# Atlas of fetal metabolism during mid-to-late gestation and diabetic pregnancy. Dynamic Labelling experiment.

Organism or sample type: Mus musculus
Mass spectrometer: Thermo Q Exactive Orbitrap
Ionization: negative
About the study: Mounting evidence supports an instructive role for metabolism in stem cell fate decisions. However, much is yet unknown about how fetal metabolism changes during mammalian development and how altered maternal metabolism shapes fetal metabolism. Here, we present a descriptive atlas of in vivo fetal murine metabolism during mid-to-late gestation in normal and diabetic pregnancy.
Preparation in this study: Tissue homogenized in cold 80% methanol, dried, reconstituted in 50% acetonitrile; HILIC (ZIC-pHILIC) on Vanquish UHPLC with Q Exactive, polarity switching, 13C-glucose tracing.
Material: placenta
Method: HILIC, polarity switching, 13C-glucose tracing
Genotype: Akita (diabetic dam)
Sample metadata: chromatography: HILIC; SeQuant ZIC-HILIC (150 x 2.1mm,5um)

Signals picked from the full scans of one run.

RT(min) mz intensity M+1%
9.00 132.0286 1.1e5 17
9.00 469.0423 1.1e5 -
9.00 304.0595 1.1e5 -
9.00 306.0749 9.2e4 -
9.00 285.0291 9.0e4 -
9.00 216.9798 8.3e4 -
9.00 402.0786 7.6e4 -
9.00 283.5240 7.5e4 36
9.00 522.0393 7.2e4 -
9.00 272.0877 5.8e4 -
9.00 453.0184 5.8e4 -
9.00 609.0083 5.5e4 29
9.00 259.0119 5.1e4 -
9.00 282.0274 4.5e4 -
9.00 590.0367 4.0e4 -
9.00 175.0345 3.8e4 -
9.00 685.0034 3.7e4 -
9.00 300.8834 3.3e4 -
9.00 286.0120 2.7e4 -
9.00 313.0335 2.6e4 -
9.00 630.9890 2.0e4 -
9.00 280.8810 2.0e4 -
9.00 728.9672 1.9e4 -
9.00 267.9568 1.6e4 -
9.06 203.1023 1.2e5 -
9.06 209.0289 1.0e5 -
9.06 258.9907 4.8e4 -
9.06 198.9351 3.6e4 -
9.06 240.8884 2.7e4 -
9.06 196.9274 2.6e4 -
9.06 525.0484 2.1e4 -
9.06 411.0877 1.4e4 -
9.12 180.5202 1.6e5 -
9.12 224.9144 1.1e5 -
9.12 282.0832 1.1e5 -
9.12 536.0661 1.0e5 -
9.12 482.0073 7.2e4 -
9.12 440.0259 3.9e4 -
9.12 351.0553 3.5e4 -
9.12 200.9848 3.2e4 -
